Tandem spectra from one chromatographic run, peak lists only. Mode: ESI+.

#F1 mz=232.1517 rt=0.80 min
105.0311:73 132.1007:70 136.0742:73 160.9928:77 163.0781:97
173.0794:233 174.0838:63 179.0051:70 189.1246:63 193.1209:67
196.1053:67 232.1520:999

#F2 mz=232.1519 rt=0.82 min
105.0290:82 113.9489:70 116.0596:67 136.1183:73 141.0920:70
144.0989:57 153.0904:63 170.9761:73 171.1399:60 173.0810:539
174.0798:60 177.1267:89 181.0832:98 188.1142:79 212.9919:82
216.8684:70 217.1174:73 232.1536:999

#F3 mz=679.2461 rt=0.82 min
112.9895:26 193.9922:24 234.9162:28 335.1856:27 337.1038:607
338.1062:93 339.1082:33 344.1684:24 365.1340:999 366.1381:200
367.1382:22 446.0453:28 464.0865:26 528.0032:33 563.5162:32
603.0474:27 610.7223:27 656.9293:24 668.8099:28

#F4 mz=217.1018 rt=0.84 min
105.0328:88 105.0689:51 125.9851:46 140.9267:46 155.1414:54
156.2006:56 164.0774:63 170.0856:51 175.1030:56 176.9706:46
178.9917:61 179.0130:51 187.1121:51 199.0395:49 200.0280:46
210.9800:56 217.1039:999

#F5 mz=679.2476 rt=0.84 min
105.0362:42 121.0797:49 239.0818:44 247.0258:40 267.0588:40
285.0629:40 309.0131:45 334.2018:42 335.9158:45 337.1033:708
338.1066:354 339.1055:69 346.9513:40 365.1328:999 366.1382:400
367.1433:77 369.1331:40 424.0070:45 458.0926:45 524.5277:42
566.5738:42 610.1229:51

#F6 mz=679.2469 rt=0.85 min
149.0594:25 165.0798:24 233.0854:26 241.9896:24 315.0854:35
337.1029:647 338.1076:178 339.1099:50 349.0580:25 365.1328:999
366.1390:297 367.1396:88 368.1385:23 381.0891:31 382.0134:23
399.9823:24 513.2061:30 519.0599:25 548.1841:28 579.2033:30
582.3608:28 638.0344:24

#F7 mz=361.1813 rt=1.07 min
105.0325:352 110.0711:41 163.0738:999 164.0782:218 180.0627:34
199.0928:34 243.0950:34 272.0268:34 278.0209:33 298.9541:33
301.1030:34 313.2003:37 334.2382:37 341.0956:33

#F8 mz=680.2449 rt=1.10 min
105.0363:41 143.0803:33 163.0756:31 234.9986:31 302.3393:43
326.9326:43 337.1035:717 338.1029:177 338.9838:34 339.1024:31
363.7442:36 365.1339:999 366.1366:451 367.1407:79 368.1532:39
368.7896:31 453.0598:36 538.0510:31 587.1927:34 597.7131:31

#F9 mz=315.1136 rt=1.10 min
105.0324:489 106.0373:47 143.0257:53 149.0171:58 149.0583:999
149.1968:45 150.0603:130 163.0756:45 177.0896:142 178.0927:47
193.0077:41 195.0320:43 238.0347:41 248.8980:41 267.8847:41
291.0456:58 296.9738:60 313.1612:101

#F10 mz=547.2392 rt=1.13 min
113.9637:72 144.0771:91 146.0583:444 147.0626:72 159.0894:124
188.0689:659 189.0694:183 205.0966:999 206.0985:173 233.0772:137
287.0672:72 337.1033:718 338.1069:209 365.1316:121 366.1370:118
384.0718:85 407.0632:75 412.1049:88 508.9791:131 523.2901:82
525.9814:137 526.9998:124

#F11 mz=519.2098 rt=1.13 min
118.0643:101 122.9376:97 144.0800:105 146.0570:460 147.0626:105
159.0963:89 170.0580:110 188.0693:852 188.1006:105 205.0953:999
206.1001:181 211.0667:84 223.1051:93 229.9152:84 253.0113:93
276.1643:105 293.0911:105 337.1030:236 368.0683:89 489.4850:101
498.4905:93 498.9911:101

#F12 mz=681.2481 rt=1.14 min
163.0705:16 337.1028:375 338.1071:111 339.1151:24 342.9892:16
355.1652:17 362.0210:16 364.9928:15 365.0574:16 365.1345:999
366.1385:274 367.1403:42 377.0325:16 385.1558:17 441.8438:15
483.0316:15 523.1628:16 553.2371:18 589.1290:16 611.0713:25
625.2728:16 639.3258:15

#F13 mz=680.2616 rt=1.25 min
105.0322:30 203.0000:25 226.0876:29 257.0914:25 259.0428:29
317.1782:30 323.1011:32 331.1486:25 334.0274:28 337.1039:448
338.1075:88 339.1057:53 340.1562:28 345.1060:25 365.0232:28
365.1349:999 366.1365:165 366.1827:28 367.1434:42 368.9825:29
395.0868:36 519.2095:26

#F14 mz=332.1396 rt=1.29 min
105.0313:321 106.0351:45 111.0431:43 132.0847:59 149.0574:999
150.0623:155 157.0441:43 170.0545:41 183.1034:51 193.0463:45
249.0893:53 288.2979:47 307.0207:43 311.0505:51 321.0458:43

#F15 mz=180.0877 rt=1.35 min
103.0510:222 107.0838:179 118.0452:179 121.1039:205 123.0457:196
124.0468:213 135.0534:205 138.0551:196 138.1555:179 141.9600:282
143.1052:948 147.0505:248 150.0163:256 150.0602:222 158.0398:196
159.9653:487 163.1342:452 163.9374:307 170.0791:222 171.0860:623
173.0829:188 180.0905:999

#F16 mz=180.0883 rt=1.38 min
118.0860:208 119.0472:239 121.0688:219 125.0540:343 125.0941:198
133.0988:239 139.0379:229 139.9615:219 141.9561:354 143.1063:437
147.0312:250 147.0529:219 158.9709:198 159.9684:219 163.1304:437
165.0900:270 168.9027:229 171.0842:645 172.0801:250 178.0901:187
180.0874:999

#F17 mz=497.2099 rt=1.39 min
181.0564:40 182.0637:50 183.1141:36 216.0318:47 229.0688:40
235.0808:43 261.1075:41 308.0981:40 310.2445:38 311.1487:35
334.9945:33 337.1035:999 338.1074:128 339.1109:118 340.1157:35
355.1838:35 365.1319:35 370.1920:33 453.2840:36 455.3011:41

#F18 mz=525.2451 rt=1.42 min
179.0397:72 218.0765:72 245.0612:72 249.0518:78 265.0095:68
325.2596:72 331.9378:68 337.1020:136 339.0827:82 362.9484:65
365.1353:999 365.4222:75 366.1350:259 367.1402:109 368.1370:68
377.1599:68 455.1105:85 483.3474:55 485.2977:65 489.2296:44
507.5066:68

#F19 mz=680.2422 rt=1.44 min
183.0979:32 184.9941:32 241.0440:34 277.0900:41 293.1011:43
317.1249:41 337.1028:644 338.1081:143 340.1963:34 344.3158:34
365.1346:999 366.1357:262 367.1354:61 367.2521:27 433.0613:37
533.2607:32 644.0899:36

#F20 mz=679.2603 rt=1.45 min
229.0357:30 243.0607:28 255.9608:30 277.9047:30 331.2207:34
335.1985:30 336.1927:34 337.1014:559 338.1048:226 339.1056:35
361.0757:31 365.1344:999 365.4257:30 366.1379:235 367.1378:67
415.0927:31 419.1206:30 440.5114:31 485.0433:35 519.0460:32
581.5356:34 597.6447:40

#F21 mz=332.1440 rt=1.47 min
99.0776:54 105.0327:202 143.0399:43 149.0583:999 150.0607:194
159.0335:41 205.0844:47 230.1322:45 248.0204:54 265.9001:43
273.1000:50 277.1827:47 297.1313:95 304.0909:56

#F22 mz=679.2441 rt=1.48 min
143.1064:29 201.0838:32 268.1711:29 284.0266:29 303.0760:40
337.1026:612 338.1044:127 339.1121:37 365.0294:46 365.1337:999
366.1370:226 367.1415:39 368.1330:32 401.1400:32 490.0743:31
505.1843:36 510.1747:32 526.1590:32 533.0862:36 541.1913:36
577.4866:31 651.5437:31

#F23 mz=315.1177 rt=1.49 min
105.0326:222 106.0357:25 107.0364:23 149.0585:999 150.0607:191
151.0602:27 157.0814:25 157.9948:27 163.0704:25 177.0901:96
210.9944:25 212.0904:27 239.0234:25 245.0641:24 257.2156:28
267.0490:25 269.1259:28 271.2566:29 281.1423:44 282.1366:27
312.9538:28 313.1596:78

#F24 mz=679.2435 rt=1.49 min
150.0625:33 261.1107:38 295.3007:32 312.9749:36 324.0307:43
337.1017:594 338.0508:33 338.1056:118 339.1068:22 340.1185:27
347.0883:33 349.1990:36 365.1341:999 366.1356:361 367.1445:52
367.2842:38 423.0781:33 438.1154:35 462.9564:38 482.1229:30
585.5267:47 659.5305:33

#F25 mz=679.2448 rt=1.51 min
144.1812:20 163.0701:15 164.0776:15 210.0916:15 243.0950:20
256.0818:19 260.2827:15 277.0372:17 329.0535:16 330.1905:15
337.1031:609 338.1052:133 339.1087:47 365.1345:999 366.1376:300
367.1354:42 378.1297:18 395.0867:16 418.9785:17 443.0650:17
529.1598:17 565.8644:16

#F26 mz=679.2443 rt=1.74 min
220.0687:46 239.0236:43 289.0683:43 298.9989:37 311.0752:39
337.1042:784 338.1061:128 354.0047:50 355.1241:41 365.1338:999
366.1361:354 367.1469:70 393.2001:37 421.1953:41 448.5306:44
534.1200:43 555.0110:46 586.0757:39 586.5908:41 601.5107:41
618.9999:43 675.3405:37

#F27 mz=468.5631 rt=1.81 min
101.0695:60 127.0474:54 129.0978:70 130.1180:52 141.0674:68
147.0723:52 159.0750:86 183.0981:52 239.1198:56 261.1078:78
321.1030:56 337.1577:52 390.2047:78 410.7219:56 415.2089:54
450.2265:64 462.2042:56 462.8948:107 463.8856:86 464.7436:64
465.2288:80 468.5648:999

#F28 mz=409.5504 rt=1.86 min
112.0847:292 126.0521:292 129.0989:999 130.0522:475 148.0576:609
149.0584:280 195.0293:280 198.0479:305 199.1013:292 205.0798:414
213.1051:305 214.1266:536 215.0542:280 215.1271:512 298.0817:292
318.1528:317 357.1990:365 387.2110:390 390.1232:292 397.2713:414
403.2256:305 407.3858:292

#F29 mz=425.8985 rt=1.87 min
105.0282:136 129.1004:187 130.0499:111 171.1114:111 199.0637:111
216.0968:123 240.1327:130 344.1818:164 354.4013:95 359.1669:101
368.8470:92 379.7169:120 415.6986:120 416.2076:139 417.7301:89
419.9029:199 420.2232:98 420.8911:168 421.2321:98 423.1919:130
424.2024:98 425.8996:999

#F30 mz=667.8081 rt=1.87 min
101.0666:45 105.0669:45 106.0500:46 187.0668:36 193.0837:43
216.0950:68 240.1310:62 330.1343:67 337.0958:36 365.1282:51
380.9379:35 406.2094:34 412.1816:39 429.2160:38 472.2473:38
495.2422:56 528.2701:45 557.2428:35 558.3181:63 567.2549:62
642.3152:35 667.8102:999

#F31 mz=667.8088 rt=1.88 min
113.0741:54 141.0637:149 141.1062:52 149.0973:52 159.0724:75
187.0666:50 216.0950:73 226.1146:67 286.1025:73 304.1108:83
337.1013:85 391.1506:65 397.6874:57 412.1748:59 439.1926:71
457.2181:79 458.7058:63 471.1720:54 479.2451:52 637.5626:105
664.0286:57 667.8135:999

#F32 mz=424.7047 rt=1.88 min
163.0731:183 165.0518:84 168.0615:81 202.0767:216 242.0763:96
271.1848:99 296.1009:87 304.1536:129 325.1569:81 382.2060:93
396.2059:93 407.6893:132 409.8663:117 415.7054:261 416.2003:195
416.6959:120 417.2388:102 419.2221:108 422.1833:84 422.2175:90
423.1980:321 424.7065:999

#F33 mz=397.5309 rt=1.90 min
110.0691:999 123.0413:653 126.0454:422 136.0713:653 149.0050:442
181.0886:442 182.0814:422 191.0323:442 191.0763:576 223.1549:480
241.0658:480 242.2031:461 247.1665:461 284.1641:634 303.1661:500
349.1881:538 364.1728:461 374.9199:480 383.9393:519 392.7862:519
395.2172:442 395.9962:480

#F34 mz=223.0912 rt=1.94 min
97.9687:41 105.0326:50 115.0381:38 130.9994:38 133.0508:43
134.9911:34 137.0967:34 141.9601:44 162.0693:41 164.0750:44
194.0837:41 196.0998:44 200.9769:38 201.0784:39 205.0860:79
206.0778:36 207.0739:43 207.1091:44 207.1335:39 207.9847:38
211.0871:44 223.0936:999

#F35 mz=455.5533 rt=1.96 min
102.0538:36 110.0699:40 129.0659:35 140.0831:28 147.0778:32
162.0996:23 175.0110:21 175.0703:21 231.0936:26 233.0764:23
234.1156:22 255.1696:28 279.1520:22 291.0813:34 390.8383:24
425.2210:25 438.2239:22 446.9825:20 449.5461:53 449.8894:33
452.9069:65 455.5550:999

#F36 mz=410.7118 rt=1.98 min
129.1036:235 130.0469:272 147.0734:280 152.0713:212 156.0243:212
186.1210:409 214.1180:378 251.1380:288 261.1120:288 305.0894:356
367.6788:257 369.1830:272 377.2024:348 396.2060:318 396.4514:288
402.1991:401 402.4522:742 402.9502:356 406.2054:219 406.4601:242
406.7104:394 410.7159:999

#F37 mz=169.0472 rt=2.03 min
108.0695:39 109.0269:257 109.0636:39 111.0060:111 111.0808:36
112.0068:74 115.0061:34 115.0381:37 123.0803:58 126.0296:182
127.0336:36 128.0421:36 129.0361:45 139.0336:40 140.9480:36
141.0534:697 142.0569:89 145.1017:39 149.9636:44 151.0757:92
167.0648:52 169.0477:999

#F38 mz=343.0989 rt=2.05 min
104.9406:34 105.0327:365 106.0374:55 125.0230:37 140.0008:34
150.0651:39 151.1142:33 163.0746:999 164.0767:114 171.0963:48
181.0462:214 182.0515:33 199.0546:73 204.0552:36 209.0555:41
245.0706:34 265.0646:33 291.1204:33 309.1741:42 325.0901:98
331.6590:39 343.0959:36

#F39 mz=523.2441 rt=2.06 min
129.0994:156 136.0748:116 183.1465:86 199.1490:79 207.0994:137
217.0795:79 239.1527:95 244.0912:168 272.1614:89 294.0621:89
337.1048:192 365.1324:107 366.1486:101 420.2055:217 498.4956:107
505.2377:131 505.7437:79 506.2414:79 515.2128:116 520.9190:92
520.9644:89 523.2485:999

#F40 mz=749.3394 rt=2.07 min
116.0661:68 147.0410:68 196.0581:71 253.0874:77 286.1054:71
363.1093:83 381.0777:80 419.1537:114 475.1856:86 483.1591:114
504.1759:100 520.5924:80 531.7717:91 539.7314:71 582.2605:71
594.7571:71 635.6367:83 648.0981:71 667.0737:74 690.8410:71
709.1884:74 749.3431:999

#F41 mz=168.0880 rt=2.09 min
103.0407:23 109.0245:27 109.0646:22 111.0052:38 111.0420:25
112.0440:66 115.9570:20 117.0899:102 121.0514:32 122.0554:19
126.0289:47 129.0362:20 131.1052:64 132.0609:34 132.1112:30
133.0142:30 141.0577:42 147.0328:29 148.0747:47 149.1156:540
150.1201:34 168.0893:999

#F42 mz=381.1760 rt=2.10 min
95.0682:47 111.0369:37 129.0227:63 149.0603:37 171.1017:61
205.0727:108 223.0823:39 233.0685:999 234.0720:71 234.8769:43
235.0751:56 250.0822:40 251.0775:383 252.1047:43 253.0874:64
254.0531:39 290.0631:37 307.0942:39 335.1748:61 343.1158:66
351.1453:51 361.1404:50

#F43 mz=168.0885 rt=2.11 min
94.0409:36 105.0314:39 110.0357:37 110.0666:33 111.0055:34
112.0456:82 114.0445:33 114.9636:40 117.0896:282 118.0919:57
119.0539:34 121.0208:33 121.0498:107 128.8714:37 131.1056:223
132.0630:42 143.1066:50 147.0296:33 148.0779:39 149.1156:878
150.1182:73 168.0894:999

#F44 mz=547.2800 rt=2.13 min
129.1002:119 169.0889:61 186.1222:98 203.0964:55 292.8565:53
303.0763:63 337.1038:239 338.1033:67 365.1383:59 366.7576:55
384.1695:96 391.1018:57 398.1834:57 399.0705:63 424.7201:65
514.2565:57 516.8793:55 531.6006:57 533.3027:55 538.4966:78
545.1466:55 547.2839:999

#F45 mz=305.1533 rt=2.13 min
94.0385:81 95.0450:53 105.0323:58 122.0359:331 123.0436:56
135.0468:51 137.0585:999 138.0609:155 152.0444:56 163.1519:53
183.0713:81 183.1573:56 187.0660:58 209.0585:51 254.0910:51
263.0035:53 273.1084:70 274.1132:88 290.1375:51 297.1968:76
299.6801:56 305.1549:324

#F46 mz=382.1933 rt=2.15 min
95.0818:90 108.0840:90 136.0764:122 147.0317:86 171.1004:90
173.0441:86 173.1272:863 174.1348:129 182.0796:351 188.0708:90
201.1205:999 202.1234:330 209.0614:90 233.0702:874 234.0708:197
237.0146:86 251.0798:183 329.1692:104 335.1729:122 336.1823:100
336.9738:93 338.1883:107

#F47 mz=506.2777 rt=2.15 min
105.0654:34 129.1006:115 130.0486:70 147.0754:49 181.0562:32
185.0914:39 185.1619:30 195.1090:44 212.0965:34 213.1624:31
216.0953:83 240.1409:37 282.1109:42 299.1354:37 359.1957:46
393.7211:58 429.2300:48 472.2756:35 500.2781:70 500.6090:70
501.2782:30 506.2804:999

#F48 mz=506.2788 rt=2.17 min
110.0712:70 129.0993:96 130.0487:64 130.1036:63 147.0755:118
148.0795:61 197.1230:52 216.0926:120 217.0971:54 240.1362:75
258.1351:57 259.1410:54 296.1298:61 334.0968:73 367.2110:52
371.2184:64 393.7241:66 429.2320:163 429.7403:73 471.3450:61
496.9120:52 506.2815:999

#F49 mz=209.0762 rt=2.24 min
91.0560:53 103.0489:55 105.0318:171 121.0251:55 136.0557:58
137.1013:53 149.0577:301 150.0894:58 153.0957:68 159.0036:55
161.0685:65 162.0945:58 177.0262:63 177.0527:80 178.0562:176
179.0686:58 191.0681:90 192.0965:55 193.1458:55 194.0533:148
195.0597:58 209.0767:999

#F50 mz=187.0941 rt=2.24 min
91.0504:64 95.0817:70 99.0104:64 101.0226:64 111.0421:73
121.0689:79 121.0995:112 123.0780:554 124.0822:127 125.0587:263
126.0678:67 139.0004:79 139.0361:173 151.0739:257 153.0530:999
154.0592:524 167.1118:70 169.0845:281 170.0562:212 170.0866:91
171.1322:64 185.0805:660

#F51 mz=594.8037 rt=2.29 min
147.0772:120 243.1386:57 251.1229:999 252.1267:139 279.1162:57
281.1325:72 283.1455:108 334.1440:57 335.6612:65 337.1045:146
365.1340:488 366.1383:120 367.1444:84 437.0555:60 459.1150:84
487.9240:124 488.2502:105 511.2551:65 519.6313:91 549.1394:62
592.9404:65 594.8051:124

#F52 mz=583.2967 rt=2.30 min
105.0629:34 129.0998:37 130.0504:50 136.0724:48 147.0750:56
157.0952:66 185.0935:41 187.1425:106 197.1277:75 215.1365:108
225.1531:36 226.1171:46 240.0968:57 295.1382:52 310.1371:41
310.2121:66 313.1480:43 337.1013:34 365.1327:71 366.1293:37
530.2648:42 583.3005:999

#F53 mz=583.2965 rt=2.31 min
101.0686:65 147.0735:46 187.1431:92 197.1262:78 215.1365:78
245.1734:49 258.1071:57 295.1336:79 310.1873:46 310.2112:52
328.2234:62 337.1006:111 338.1034:63 356.2191:55 365.1327:242
409.2526:55 413.7292:47 435.2243:47 445.2105:47 459.2171:51
552.2857:49 583.3007:999

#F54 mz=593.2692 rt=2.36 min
102.0564:109 110.0713:164 123.0436:139 136.0730:361 147.0780:109
166.0598:131 182.0808:350 205.0448:117 222.1223:131 251.1226:999
252.1322:142 252.1615:109 295.1676:128 337.1019:160 365.1384:164
366.1416:139 395.1898:106 493.2446:113 527.2411:109 552.8494:120
568.6017:164 579.5340:120

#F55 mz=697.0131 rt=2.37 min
101.0712:50 173.1294:61 240.1262:66 292.1252:77 293.1163:70
337.1013:87 365.1362:68 480.2569:39 532.7657:41 545.2606:42
580.9373:39 586.3023:49 642.4923:54 661.0436:39 673.4193:50
679.2786:41 692.2999:41 694.0391:54 694.1006:62 694.7450:41
695.3565:52 697.0168:999

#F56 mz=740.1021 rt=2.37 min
111.0558:135 136.0768:301 165.0515:216 181.0638:135 182.0803:237
244.1286:152 295.1661:398 320.1287:123 603.0676:123 651.8289:127
690.5747:195 694.5876:207 695.0864:233 695.3268:190 695.3821:148
695.5966:203 696.3233:123 713.3297:174 719.3266:140 722.1094:123
726.3619:123 740.1083:999

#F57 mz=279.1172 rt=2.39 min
103.0531:66 105.0303:75 108.9747:69 109.0618:63 120.0800:170
129.0679:72 132.0346:75 154.0810:66 156.0766:66 161.1014:60
177.0925:63 182.0854:63 202.0636:83 216.9536:66 219.1349:69
233.1602:63 241.0178:60 241.0444:72 246.0989:66 249.0708:63
255.0713:63 279.1193:999

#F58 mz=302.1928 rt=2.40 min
99.0857:75 133.0600:108 137.0595:72 139.0357:85 142.0621:88
144.1073:72 145.0497:85 149.0950:91 165.1106:108 187.0634:75
204.9993:72 216.1081:88 243.1211:186 244.0691:72 249.1053:88
267.2086:75 269.1360:101 284.0672:72 286.0006:72 289.1429:75
300.1484:88 302.1940:999

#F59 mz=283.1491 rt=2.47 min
105.0322:107 108.9725:75 123.0400:75 153.0904:94 154.0859:97
184.0544:94 197.0642:94 199.0059:84 207.0573:78 211.0726:101
230.9686:81 236.0842:94 242.0021:78 247.1312:114 251.0846:315
251.1229:126 259.0653:78 260.0871:78 265.1376:344 267.0492:130
281.1350:328 283.1495:999

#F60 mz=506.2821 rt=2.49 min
92.0548:74 110.0704:140 121.0645:74 129.0994:97 131.0563:69
150.0675:72 156.0845:77 163.0728:86 169.0785:69 173.0949:66
202.0861:92 228.1071:69 235.0901:74 240.0760:72 253.0810:97
318.1386:69 337.1003:157 338.1096:74 416.6946:80 434.7017:69
491.3035:72 506.2833:999

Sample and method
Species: Homo sapiens
MS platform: maXis
Preparation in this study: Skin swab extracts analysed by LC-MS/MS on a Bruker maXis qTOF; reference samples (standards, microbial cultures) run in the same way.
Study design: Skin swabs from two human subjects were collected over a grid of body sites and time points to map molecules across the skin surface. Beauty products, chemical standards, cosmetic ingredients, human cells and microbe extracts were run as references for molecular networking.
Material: skin swab
Title: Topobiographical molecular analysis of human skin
